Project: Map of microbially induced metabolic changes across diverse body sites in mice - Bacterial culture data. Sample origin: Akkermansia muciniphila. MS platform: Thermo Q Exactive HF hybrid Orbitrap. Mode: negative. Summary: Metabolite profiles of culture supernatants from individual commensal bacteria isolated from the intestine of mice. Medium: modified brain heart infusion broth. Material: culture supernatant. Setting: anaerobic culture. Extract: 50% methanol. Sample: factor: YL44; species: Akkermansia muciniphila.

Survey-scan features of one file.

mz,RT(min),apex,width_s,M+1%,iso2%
246.846,0.59,3.7e4,6,-,-
111.019,0.59,2.4e4,5,-,-
137.035,0.59,2.3e4,14,-,-
116.035,0.59,2.0e4,5,-,-
215.867,0.59,1.6e4,7,-,-
205.839,0.60,6.6e4,7,-,-
207.836,0.60,6.0e4,8,-,-
244.849,0.60,4.2e4,5,-,-
213.888,0.60,3.3e4,10,-,-
125.873,0.60,2.4e4,8,-,-
209.833,0.60,2.2e4,6,-,-
127.870,0.60,1.3e4,9,-,-
92.928,0.60,1.2e4,4,-,-
201.801,0.62,8.4e4,10,-,-
195.811,0.62,4.1e4,10,-,-
215.885,0.62,2.1e4,10,-,-
297.732,0.63,5.8e4,5,14,49
295.735,0.63,4.3e4,5,16,-
269.836,0.63,1.4e4,7,-,-
244.847,0.64,6.7e4,5,-,-
156.012,0.64,3.5e4,5,-,-
230.868,0.64,2.7e4,5,-,-
293.781,0.64,2.3e4,5,-,-
131.944,0.64,2.2e4,7,-,-
291.784,0.64,2.0e4,5,-,-
271.833,0.64,1.5e4,6,-,-
298.855,0.64,1.5e4,4,-,-
155.865,0.65,3.9e4,10,-,-
167.836,0.65,3.8e4,7,-,-
169.833,0.65,3.6e4,7,-,-
171.831,0.65,1.5e4,7,-,-
169.834,0.65,1.4e4,7,-,-
243.159,0.67,1.1e5,2,13,-
180.102,0.67,1.1e5,2,-,-
121.029,0.67,1.0e5,5,4,-
141.019,0.67,8.5e4,2,-,-
166.050,0.67,5.9e4,3,-,-
123.008,0.67,4.4e4,3,-,-
159.011,0.67,3.6e4,3,-,-
242.139,0.67,3.0e4,2,-,-
138.019,0.67,2.6e4,3,-,-
431.182,0.67,2.1e4,2,-,-
112.040,0.67,2.0e4,4,-,-
200.092,0.68,9.5e4,3,-,-
135.894,0.68,8.3e4,4,-,-
152.035,0.68,7.3e4,2,-,-
195.113,0.68,7.0e4,5,11,-
157.011,0.68,5.8e4,3,-,-
192.928,0.68,5.2e4,3,-,-
146.923,0.68,4.8e4,3,-,-
131.071,0.68,4.6e4,3,-,-
139.944,0.68,4.1e4,3,-,-
184.934,0.68,3.2e4,3,-,-
84.990,0.68,2.6e4,4,-,-
214.086,0.68,2.2e4,3,-,-
194.923,0.68,1.6e4,3,-,-
148.918,0.68,1.6e4,3,-,-
90.933,0.68,1.4e4,2,-,-
159.065,0.68,1.4e4,4,-,-
132.867,0.69,6.3e4,6,-,-
110.035,0.69,4.9e4,4,-,-
100.926,0.69,4.5e4,4,-,-
170.045,0.69,3.7e4,3,-,-
132.900,0.69,3.5e4,4,-,-
102.956,0.69,3.4e4,4,-,-
200.128,0.69,3.4e4,4,-,-
100.914,0.69,3.0e4,6,-,-
215.128,0.69,2.3e4,3,-,-
137.891,0.69,2.3e4,4,-,-
88.988,0.69,1.9e4,3,-,-
180.066,0.69,1.7e4,4,-,-
73.970,0.69,1.6e4,3,-,-
191.019,0.69,1.5e4,4,-,-
92.928,0.69,1.2e4,4,-,-
169.863,0.69,1.2e4,4,-,-
125.928,0.70,1.2e5,2,-,-
187.097,0.70,9.9e4,3,-,-
107.956,0.70,8.6e4,3,-,-
145.050,0.70,8.2e4,3,-,-
329.232,0.70,7.9e4,3,15,-
182.988,0.70,6.7e4,3,-,-
100.952,0.70,5.3e4,3,10,-
193.815,0.70,4.1e4,10,-,-
102.937,0.70,4.0e4,4,-,-
295.735,0.70,3.8e4,3,-,-
139.001,0.70,3.3e4,4,-,-
229.097,0.70,3.1e4,5,-,-
128.928,0.70,3.0e4,4,-,-
228.065,0.70,2.9e4,2,-,-
141.020,0.70,2.7e4,4,-,-
146.927,0.70,2.6e4,7,-,-
129.936,0.70,2.5e4,4,-,-
160.841,0.70,2.4e4,10,-,-
162.838,0.70,2.1e4,10,-,-
144.955,0.70,2.1e4,9,-,-
176.071,0.70,2.0e4,2,-,-
212.910,0.70,1.8e4,4,-,-
261.774,0.70,1.8e4,8,-,-
386.170,0.70,1.6e4,4,-,-
263.771,0.70,1.6e4,7,-,-
228.993,0.70,1.5e4,3,-,-
202.881,0.70,1.4e4,4,-,-
314.833,0.70,1.4e4,8,-,-
257.818,0.70,1.4e4,9,-,-
236.816,0.71,1.2e5,4,-,-
235.819,0.71,9.2e4,4,4,24
153.868,0.71,5.9e4,10,-,-
273.901,0.71,5.2e4,4,-,-
253.793,0.71,4.5e4,4,-,-
100.914,0.71,4.0e4,4,-,-
202.856,0.71,3.8e4,5,-,-
334.744,0.71,2.3e4,3,-,-
115.943,0.71,2.3e4,10,15,-
255.790,0.71,2.2e4,4,-,-
100.927,0.71,1.9e4,3,-,-
290.852,0.71,1.6e4,4,-,-
353.717,0.71,1.6e4,2,-,-
219.832,0.71,1.5e4,4,-,-
269.787,0.71,1.4e4,4,30,60
177.040,0.71,1.2e4,4,-,-
187.941,0.73,1.1e5,8,-,-
198.863,0.73,9.5e4,4,-,-
94.004,0.73,7.1e4,7,-,-
194.905,0.73,6.9e4,3,-,-
232.931,0.73,5.6e4,8,12,-
245.848,0.73,5.5e4,4,-,-
232.824,0.73,4.2e4,4,-,-
100.952,0.73,3.9e4,6,-,-
100.945,0.73,3.4e4,3,-,-
205.914,0.73,3.2e4,3,-,-
230.868,0.73,2.5e4,7,-,-
229.936,0.73,2.4e4,8,-,-
242.853,0.73,2.2e4,4,-,-
300.783,0.73,2.0e4,3,30,-
307.879,0.73,2.0e4,4,-,-
218.816,0.73,1.3e4,6,-,-
135.019,0.73,1.3e4,3,-,-
331.855,0.73,1.2e4,5,-,-
220.813,0.73,1.2e4,6,-,-
114.934,0.74,1.1e5,7,-,-
157.900,0.74,1.1e5,5,16,-
399.700,0.74,5.2e4,6,-,-
416.702,0.74,3.6e4,5,39,-
176.874,0.74,2.4e4,5,-,-
400.700,0.74,2.3e4,6,-,-
180.890,0.74,2.2e4,4,-,-
373.123,0.74,1.5e4,7,-,-
328.777,0.74,1.3e4,6,-,-
186.924,0.75,2.1e4,4,-,-
140.931,0.75,1.7e4,3,-,-
226.829,0.76,6.0e4,5,-,-
116.951,0.76,1.3e4,7,-,-
316.777,0.78,6.5e4,6,30,7
275.832,0.78,4.8e4,5,-,-
154.980,0.78,2.8e4,3,-,-
277.830,0.78,2.2e4,5,-,-
185.894,0.78,1.6e4,5,-,-
273.977,0.78,1.5e4,3,-,-
183.897,0.79,5.8e4,5,-,-
217.853,0.79,4.2e4,6,7,-
185.895,0.79,2.6e4,5,-,-
299.775,0.79,2.3e4,6,-,-
231.032,0.79,1.8e4,4,-,-
214.858,0.79,1.8e4,6,-,-
137.904,0.79,1.7e4,5,-,-
57.975,0.79,1.5e4,8,-,-
206.903,0.79,1.4e4,5,-,-
235.895,0.79,1.2e4,5,-,-
244.003,0.80,1.1e5,3,-,-
224.802,0.80,1.0e5,5,-,-
178.880,0.80,9.3e4,3,3,40
61.988,0.80,8.4e4,8,-,-
318.736,0.80,6.9e4,11,-,-
157.871,0.80,6.2e4,4,-,-
249.807,0.80,5.9e4,4,-,-
121.913,0.80,4.4e4,3,-,-
226.801,0.80,3.7e4,4,-,-
215.001,0.80,3.1e4,4,-,-
190.841,0.80,2.7e4,3,-,-
93.009,0.80,2.6e4,5,-,-
234.831,0.80,2.4e4,3,-,-
294.829,0.80,2.1e4,7,-,-
226.799,0.80,2.0e4,5,-,-
228.797,0.80,1.6e4,5,-,-
277.019,0.80,1.3e4,3,-,-
236.829,0.80,1.2e4,3,-,-
108.935,0.81,7.7e4,5,-,-
138.019,0.81,5.8e4,3,-,-
151.947,0.81,4.4e4,4,-,-
157.871,0.81,4.0e4,5,-,-
110.933,0.81,3.6e4,5,-,-
161.913,0.81,1.9e4,5,-,-
152.925,0.81,1.8e4,3,-,-
98.906,0.81,1.6e4,4,-,-
180.865,0.81,1.3e4,4,-,-
131.071,0.83,7.9e4,2,-,-
106.041,0.83,2.1e4,3,-,-
178.050,0.83,2.0e4,3,-,-
293.175,0.83,1.6e4,4,-,-
160.918,0.83,1.5e4,3,-,-
